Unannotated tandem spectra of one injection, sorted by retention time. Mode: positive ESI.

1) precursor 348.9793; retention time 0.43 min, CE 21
60.0487[81] 98.0844[90] 181.0894[100] 304.9417[94]

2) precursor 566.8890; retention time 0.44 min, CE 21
92.9899[95] 151.8423[98] 183.1144[100] 553.0512[95]

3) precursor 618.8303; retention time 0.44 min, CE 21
106.9894[83] 325.1400[98] 404.1624[92] 516.4261[98] 536.6104[100]

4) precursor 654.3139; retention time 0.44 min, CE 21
101.9815[57] 121.9014[54] 202.0656[100] 291.9763[48]

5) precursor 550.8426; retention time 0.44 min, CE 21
80.9478[95] 90.8686[89] 133.9944[89] 241.1232[84] 253.2487[92] 469.9534[100]

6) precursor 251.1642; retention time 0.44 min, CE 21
203.0854[100] 223.0756[22] 228.1297[15] 251.1641[97]

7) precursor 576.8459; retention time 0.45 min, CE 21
163.7957[95] 170.1044[83] 186.1583[88] 305.9710[100] 309.3207[73] 313.8706[78] 509.1096[85]

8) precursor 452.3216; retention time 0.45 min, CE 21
60.3700[95] 74.4071[79] 90.6401[85] 94.3252[100] 104.3626[92] 134.1412[78] 186.8912[88]

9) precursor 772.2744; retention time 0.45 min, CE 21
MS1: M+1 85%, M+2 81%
96.0801[17] 176.8225[15] 199.7996[18] 203.0858[100] 354.7123[18] 383.3755[15] 772.2765[23]

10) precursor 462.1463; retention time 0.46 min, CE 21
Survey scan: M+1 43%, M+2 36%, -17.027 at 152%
63.9135[79] 81.3790[100] 206.4572[94]

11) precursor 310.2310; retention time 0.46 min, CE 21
111.9851[14] 125.1072[19] 165.0857[15] 197.8901[15] 203.0852[100] 207.1857[41] 210.9044[15] 291.7455[13] 310.2322[90]

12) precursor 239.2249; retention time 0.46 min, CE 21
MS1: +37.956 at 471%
57.8945[14] 102.1279[43] 199.0760[16] 202.0658[29] 203.0853[100]

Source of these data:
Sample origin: Homo sapiens; human cytomegalovirus
MS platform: Thermo Orbitrap Exploris 240
Treatment: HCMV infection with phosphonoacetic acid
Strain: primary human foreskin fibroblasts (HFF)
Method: positive mode, reversed phase C18
Material: cultured primary fibroblast cells
Time: 72 hours post infection
Dose: 100 ug/mL
Title: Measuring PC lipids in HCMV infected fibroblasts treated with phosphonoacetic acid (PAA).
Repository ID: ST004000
